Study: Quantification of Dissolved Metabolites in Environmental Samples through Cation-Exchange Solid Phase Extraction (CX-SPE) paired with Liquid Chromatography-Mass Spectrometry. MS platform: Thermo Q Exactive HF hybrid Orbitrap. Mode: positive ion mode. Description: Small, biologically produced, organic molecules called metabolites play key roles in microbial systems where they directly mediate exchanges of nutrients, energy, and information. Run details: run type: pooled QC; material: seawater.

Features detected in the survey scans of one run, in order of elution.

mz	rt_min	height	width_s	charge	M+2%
313.996	4.69	5.3e4	225	-	-
344.228	4.69	1.8e4	12	-	-
227.630	4.69	1.7e4	10	-	-
135.067	4.69	1.7e4	46	-	-
228.215	4.69	1.6e4	10	-	-
143.154	4.69	1.3e4	5	-	-
383.153	4.71	9.5e4	32	-	-
120.102	4.71	5.1e4	12	-	-
182.118	4.71	2.6e4	59	-	-
149.038	4.71	2.1e4	12	-	-
216.124	4.71	2.0e4	11	-	-
245.079	4.72	2.4e4	123	-	-
410.374	4.72	2.1e4	29	-	-
108.081	4.72	1.9e4	10	-	-
279.159	4.74	2.4e4	54	-	-
115.095	4.74	1.7e4	9	-	-
96.058	4.75	2.0e4	31	-	-
251.223	4.75	1.7e4	7	-	-
140.071	4.77	3.3e4	36	-	-
126.077	4.77	3.0e4	5	-	-
663.453	4.77	2.3e4	33	-	-
388.197	4.77	1.7e4	13	-	-
139.018	4.77	1.5e4	8	-	-
113.084	4.77	1.4e4	10	-	-
178.986	4.78	2.2e4	32	-	-
255.207	4.78	2.0e4	38	-	-
275.104	4.80	2.1e4	16	-	-
335.978	4.80	1.9e4	26	-	-
416.021	4.80	1.8e4	12	-	-
111.075	4.80	1.4e4	8	-	-
107.071	4.82	3.3e4	126	-	-
158.081	4.82	2.0e4	16	-	-
524.217	4.82	1.8e4	13	-	-
106.053	4.83	9.3e4	504	-	-
403.234	4.83	2.5e4	32	-	-
316.321	4.83	2.1e4	9	-	-
312.041	4.83	1.8e4	10	-	-
189.020	4.83	1.6e4	10	-	-
244.264	4.85	2.5e4	48	-	-
358.162	4.85	2.4e4	87	-	-
261.121	4.85	2.2e4	26	-	-
226.211	4.85	2.1e4	34	-	-
132.056	4.85	2.1e4	73	-	-
213.160	4.85	2.0e4	10	-	-
422.203	4.85	1.9e4	15	-	-
135.044	4.85	1.5e4	10	-	-
484.177	4.86	3.2e4	26	-	-
220.169	4.86	2.1e4	71	-	-
370.234	4.86	1.9e4	10	-	-
85.029	4.88	2.2e4	42	-	-
479.192	4.90	4.4e4	29	-	-
134.118	4.90	2.8e4	35	-	-
140.118	4.90	2.5e4	125	-	-
382.201	4.90	1.8e4	18	-	-
252.138	4.90	1.8e4	15	-	-
164.093	4.90	1.8e4	9	-	-
211.169	4.90	1.7e4	6	-	-
352.260	4.90	1.4e4	8	-	-
430.020	4.91	2.3e4	10	-	-
100.087	4.91	2.1e4	23	-	-
288.144	4.91	1.9e4	5	-	-
439.211	4.91	1.8e4	21	-	-
121.076	4.91	1.6e4	25	-	-
152.107	4.91	1.4e4	9	-	-
289.176	4.93	2.0e4	10	-	-
680.480	4.94	3.7e4	244	-	-
126.077	4.94	3.2e4	12	-	-
354.051	4.94	2.1e4	10	-	-
111.081	4.94	1.9e4	10	-	-
289.249	4.94	1.7e4	16	-	-
177.113	4.94	1.6e4	14	-	-
141.047	4.96	4.7e4	24	-	-
316.175	4.96	2.5e4	46	-	-
108.056	4.96	1.9e4	28	-	-
152.118	4.96	1.4e4	8	-	-
371.327	4.97	1.9e4	21	-	-
61.062	4.99	2.3e4	63	-	-
286.202	4.99	1.9e4	25	-	-
210.185	4.99	1.7e4	19	-	-
95.050	4.99	1.5e4	9	-	-
103.055	5.00	2.0e4	10	-	-
218.211	5.00	2.0e4	11	-	-
164.118	5.00	1.9e4	10	-	-
741.230	5.00	1.8e4	14	-	-
190.098	5.00	1.5e4	6	-	-
358.234	5.02	3.1e4	37	-	-
318.300	5.02	2.6e4	89	-	-
416.215	5.02	2.5e4	80	-	-
431.100	5.02	2.2e4	7	-	-
164.093	5.02	2.1e4	10	-	-
101.108	5.02	1.5e4	12	-	-
398.265	5.04	2.1e4	13	-	-
119.036	5.04	1.9e4	10	-	-
170.129	5.04	1.8e4	8	-	-
386.042	5.05	3.9e4	18	-	-
93.034	5.05	3.1e4	411	-	-
392.192	5.05	2.0e4	20	-	-
444.096	5.07	5.8e4	14	-	-
154.098	5.07	3.6e4	19	-	-
240.142	5.07	2.5e4	54	-	-
391.190	5.07	2.5e4	114	-	-
329.171	5.07	2.4e4	27	-	-
227.184	5.07	2.3e4	35	-	-
155.082	5.07	1.7e4	11	-	-
137.059	5.08	6.1e4	16	-	-
404.078	5.08	5.3e4	13	-	-
298.176	5.08	3.5e4	45	-	-
109.102	5.08	2.6e4	124	-	-
366.211	5.08	2.6e4	115	-	-
142.098	5.08	2.5e4	50	-	-
189.020	5.08	1.9e4	17	-	-
422.203	5.08	1.8e4	20	-	-
273.146	5.08	1.8e4	10	-	-
347.150	5.10	5.1e4	15	-	-
97.042	5.10	3.4e4	18	-	-
398.994	5.10	2.3e4	26	-	-
242.285	5.10	2.2e4	9	-	-
297.192	5.10	2.2e4	25	-	-
663.453	5.10	2.0e4	11	-	-
91.042	5.10	1.9e4	17	-	-
591.403	5.11	2.2e4	22	-	-
131.082	5.11	1.7e4	5	-	-
487.654	5.13	5.0e4	38	-	-
708.511	5.13	2.1e4	12	-	-
82.049	5.13	2.1e4	30	-	-
218.211	5.13	2.0e4	29	-	-
164.107	5.13	2.0e4	49	-	-
382.201	5.13	2.0e4	14	-	-
315.158	5.14	1.7e4	7	-	-
119.086	5.14	1.5e4	8	-	-
198.149	5.16	2.7e4	99	-	-
146.081	5.16	2.5e4	43	-	-
252.138	5.16	2.0e4	8	-	-
283.165	5.16	2.0e4	7	-	-
143.118	5.16	1.9e4	23	-	-
354.051	5.17	2.2e4	30	-	-
410.183	5.17	2.2e4	85	-	-
370.234	5.17	1.8e4	16	-	-
352.260	5.17	1.8e4	10	-	-
257.165	5.19	3.4e4	139	-	-
371.229	5.19	2.8e4	117	-	-
244.118	5.19	2.2e4	28	-	-
302.139	5.19	2.2e4	45	-	-
177.113	5.19	1.6e4	12	-	-
61.068	5.19	1.5e4	7	-	-
318.170	5.21	4.4e4	160	-	-
186.185	5.21	3.2e4	229	-	-
189.066	5.21	2.4e4	33	-	-
136.971	5.21	2.1e4	20	-	-
82.053	5.21	2.1e4	25	-	-
476.306	5.21	1.6e4	7	-	-
680.995	5.22	6.2e4	27	-	-
384.222	5.25	7.3e4	223	-	-
220.133	5.25	3.0e4	97	-	-
216.095	5.25	2.3e4	29	-	-
427.108	5.25	2.1e4	21	-	-
147.055	5.25	1.9e4	22	-	-
352.321	5.25	1.8e4	18	-	-
118.111	5.25	1.7e4	19	-	-
277.155	5.25	1.6e4	8	-	-
240.233	5.25	1.6e4	9	-	-
366.211	5.27	2.8e4	121	-	-
388.197	5.27	2.3e4	38	-	-
430.019	5.27	2.1e4	6	-	-
154.086	5.27	2.0e4	35	-	-
289.176	5.27	2.0e4	9	-	-
167.118	5.27	1.8e4	15	-	-
94.053	5.27	1.8e4	13	-	-
424.599	5.28	3.9e4	28	-	-
286.201	5.28	1.9e4	8	-	-
172.097	5.28	1.9e4	16	-	-
119.086	5.28	1.8e4	10	-	-
401.207	5.28	1.5e4	6	-	-
246.134	5.30	2.7e4	67	-	-
61.062	5.30	2.2e4	45	-	-
520.355	5.30	2.1e4	19	-	-
240.123	5.30	2.1e4	16	-	-
321.051	5.30	1.9e4	8	-	-
615.121	5.31	9.3e4	32	-	-
297.049	5.31	4.3e4	34	-	-
362.900	5.31	3.7e4	24	-	-
181.102	5.31	2.7e4	19	-	-
100.040	5.31	2.5e4	18	-	-
225.123	5.31	2.3e4	12	-	-
224.092	5.31	1.9e4	22	-	-
258.243	5.31	1.8e4	18	-	-
243.150	5.33	5.0e4	207	-	-
700.098	5.33	3.7e4	29	-	-
262.144	5.33	3.5e4	99	-	-
382.110	5.33	3.4e4	26	-	-
371.092	5.33	3.3e4	235	-	-
209.154	5.33	3.3e4	256	-	-
331.202	5.33	3.2e4	311	-	-
312.040	5.33	3.1e4	27	-	-
170.118	5.33	3.0e4	243	-	-
100.087	5.33	2.5e4	6	-	-
251.985	5.33	2.4e4	45	-	-
149.060	5.33	2.1e4	49	-	-
153.066	5.33	2.0e4	13	-	-
212.164	5.33	2.0e4	14	-	-
325.225	5.33	2.0e4	13	-	-
504.984	5.33	1.9e4	13	-	-
216.124	5.33	1.8e4	23	-	-
252.940	5.33	1.8e4	11	-	-
193.134	5.34	7.9e4	277	-	-
158.081	5.34	3.4e4	31	-	-
785.075	5.34	2.9e4	27	-	-
235.913	5.34	2.8e4	66	-	-
141.066	5.34	2.5e4	18	-	-
354.337	5.34	1.9e4	9	-	-
385.197	5.34	1.7e4	10	-	-
344.228	5.34	1.7e4	9	-	-
228.215	5.34	1.6e4	11	-	-
572.631	5.36	2.8e4	20	-	-
226.108	5.36	2.8e4	48	-	-
252.138	5.36	2.5e4	14	-	-
250.941	5.36	2.5e4	73	-	-
120.056	5.36	2.4e4	17	-	-
297.192	5.36	2.1e4	11	-	-
533.350	5.36	1.9e4	15	-	-
202.108	5.36	1.7e4	17	-	-
336.180	5.38	7.1e4	226	-	-
251.991	5.38	6.6e4	218	-	-
277.922	5.38	5.3e4	23	-	-
118.117	5.38	4.6e4	33	-	-
126.078	5.38	4.1e4	24	-	-
288.144	5.38	2.5e4	34	-	-
161.096	5.38	2.4e4	161	-	-
397.398	5.38	2.3e4	42	-	-
194.129	5.38	2.2e4	61	-	-
209.129	5.38	2.0e4	18	-	-
308.197	5.38	1.9e4	45	-	-
212.258	5.38	1.8e4	7	-	-
292.014	5.39	7.4e4	110	-	-
467.088	5.39	3.0e4	8	-	-
256.264	5.39	3.0e4	30	-	-
195.088	5.39	2.5e4	73	-	-
412.992	5.39	2.4e4	50	-	-
217.107	5.39	2.3e4	30	-	-
620.943	5.39	2.1e4	29	-	-
198.112	5.39	2.1e4	36	-	-
489.010	5.41	7.4e4	31	-	-
123.941	5.41	4.7e4	31	-	-
335.029	5.41	4.5e4	31	-	-
573.987	5.41	3.4e4	30	-	-
123.081	5.41	2.5e4	156	-	-
591.403	5.41	1.5e4	10	-	-
420.006	5.42	3.2e4	32	-	-
509.576	5.42	2.9e4	8	-	-
97.065	5.42	2.5e4	202	-	-
552.065	5.42	2.3e4	10	-	-
105.034	5.42	2.2e4	23	-	-
391.190	5.42	2.2e4	7	-	-
241.003	5.42	2.1e4	23	-	-
108.081	5.42	1.9e4	33	-	-
280.170	5.42	1.8e4	6	-	-
370.234	5.42	1.7e4	22	-	-
363.192	5.42	1.4e4	9	-	-
116.107	5.44	1.1e5	28	-	-
192.945	5.44	9.6e4	30	-	-
277.199	5.44	4.9e4	96	-	-
297.160	5.44	3.4e4	183	-	-
126.077	5.44	3.1e4	18	-	-
383.400	5.44	2.5e4	22	-	-
227.184	5.44	2.4e4	69	-	-
294.134	5.44	1.9e4	30	-	-
144.081	5.44	1.6e4	15	-	-
223.977	5.45	7.3e4	233	-	-
148.993	5.45	5.4e4	31	-	-
212.899	5.45	3.2e4	22	-	-
258.156	5.45	3.1e4	15	-	-
323.175	5.45	2.4e4	27	-	-
340.348	5.45	2.4e4	10	-	-
289.176	5.45	2.3e4	13	-	-
152.118	5.45	2.3e4	7	-	-
370.186	5.45	2.2e4	39	-	-
95.050	5.45	2.0e4	11	-	-
103.956	5.45	1.9e4	24	-	-
316.175	5.45	1.9e4	6	-	-
237.087	5.47	2.5e4	18	-	-
105.074	5.47	2.4e4	146	-	-
114.067	5.48	7.9e4	20	-	-
103.055	5.48	5.3e4	9	-	-
149.060	5.48	2.1e4	22	-	-
143.154	5.48	1.8e4	6	-	-
127.050	5.50	4.3e4	12	-	-
371.327	5.50	2.5e4	19	-	-
358.234	5.50	1.9e4	25	-	-
106.066	5.50	1.8e4	7	-	-
316.321	5.50	1.7e4	21	-	-
135.097	5.51	4.3e4	26	-	-
127.125	5.51	3.0e4	9	-	-
313.143	5.51	2.9e4	275	-	-
137.071	5.51	2.8e4	116	-	-
91.042	5.51	2.0e4	12	-	-
182.118	5.51	1.8e4	9	-	-
406.057	5.51	1.7e4	7	-	-
167.154	5.51	1.7e4	27	-	-
163.050	5.55	3.8e4	30	-	-
145.097	5.55	2.2e4	24	-	-
94.053	5.55	1.7e4	11	-	-
135.044	5.55	1.6e4	11	-	-
314.092	5.56	9.5e4	37	-	-
247.166	5.56	2.4e4	156	-	-
105.070	5.56	2.0e4	9	-	-
151.092	5.56	1.7e4	7	-	-
154.050	5.56	1.6e4	10	-	-
85.040	5.56	1.6e4	5	-	-
136.994	5.59	6.3e4	28	-	-
281.150	5.59	2.1e4	79	-	-
190.098	5.61	1.7e4	13	-	-
82.066	5.61	1.6e4	4	-	-
140.107	5.62	2.1e4	79	-	-
384.978	5.62	1.9e4	11	-	-
155.082	5.62	1.8e4	27	-	-
131.082	5.64	2.2e4	29	-	-
234.185	5.64	2.1e4	116	-	-
132.066	5.64	1.7e4	8	-	-
82.049	5.64	1.6e4	12	-	-
164.118	5.66	1.6e4	10	-	-
101.108	5.66	1.5e4	13	-	-
385.197	5.66	1.5e4	7	-	-
506.040	5.67	2.3e4	17	-	-
235.913	5.67	2.0e4	9	-	-
289.140	5.67	1.6e4	9	-	-
536.165	5.69	1.4e4	6	-	-
136.076	5.70	2.1e4	46	-	-
86.097	5.70	2.0e4	13	-	-
410.183	5.70	2.0e4	14	-	-
461.139	5.70	2.0e4	11	-	-
214.180	5.70	1.6e4	8	-	-
167.082	5.70	1.4e4	9	-	-
126.077	5.72	2.8e4	12	-	-
82.053	5.72	2.2e4	15	-	-
180.113	5.72	2.1e4	11	-	-
286.201	5.72	1.9e4	29	-	-
213.160	5.72	1.9e4	10	-	-
256.264	5.72	1.8e4	10	-	-
119.086	5.72	1.7e4	11	-	-
504.124	5.72	1.6e4	7	-	-
324.077	5.74	2.5e4	56	-	-
434.039	5.74	1.7e4	8	-	-
113.060	5.74	1.6e4	7	-	-
328.202	5.74	1.6e4	7	-	-
98.090	5.75	5.2e4	6	-	-
399.972	5.75	2.8e4	50	-	-
391.190	5.75	2.5e4	18	-	-
146.118	5.75	2.4e4	34	-	-
100.087	5.75	1.9e4	22	-	-
158.097	5.77	2.3e4	37	-	-
261.160	5.77	2.3e4	9	-	-
210.185	5.77	2.1e4	47	-	-
78.956	5.77	2.1e4	21	-	-
397.398	5.77	1.9e4	12	-	-
108.081	5.78	1.9e4	8	-	-
198.113	5.78	1.9e4	7	-	-
312.041	5.78	1.8e4	9	-	-
283.165	5.78	1.8e4	27	-	-
176.118	5.78	1.6e4	4	-	-
132.066	5.78	1.5e4	5	-	-
143.154	5.80	2.4e4	23	-	-
135.044	5.80	1.6e4	8	-	-
98.091	5.81	7.1e4	4	-	-
388.211	5.81	1.7e4	6	-	-
211.108	5.81	1.5e4	6	-	-
136.051	5.83	7.3e4	20	-	-
186.222	5.83	4.5e4	204	-	-
394.234	5.83	2.7e4	68	-	-
335.159	5.83	1.8e4	20	-	-
224.092	5.83	1.5e4	10	-	-
369.101	5.84	2.7e4	11	-	-
245.981	5.84	2.2e4	4	-	-
96.058	5.84	2.2e4	20	-	-
695.145	5.84	2.0e4	11	-	-
355.102	5.86	2.3e4	36	-	-
144.928	5.86	2.3e4	21	-	-
550.709	5.86	2.1e4	25	-	-
152.071	5.86	1.8e4	6	-	-
240.142	5.86	1.8e4	8	-	-
154.086	5.88	2.0e4	9	-	-
302.305	5.89	4.1e4	312	-	-
144.084	5.89	3.9e4	22	-	-
251.055	5.89	2.6e4	39	-	-
67.030	5.89	2.2e4	131	-	-
273.147	5.89	1.8e4	15	-	-
151.098	5.91	9.6e4	4	-	-
117.066	5.91	8.8e4	4	-	-
290.269	5.91	8.7e4	339	-	-
100.087	5.91	8.0e4	5	-	-
107.967	5.91	7.4e4	7	-	-
492.324	5.91	7.4e4	237	-	-
180.109	5.91	7.1e4	4	-	-
117.103	5.91	6.4e4	4	-	-
336.326	5.91	6.3e4	105	-	-
246.243	5.91	6.2e4	248	-	-
143.118	5.91	5.8e4	7	-	-
140.118	5.91	5.7e4	9	-	-
288.290	5.91	5.7e4	377	-	-
131.082	5.91	5.5e4	6	-	-
164.093	5.91	5.5e4	8	-	-
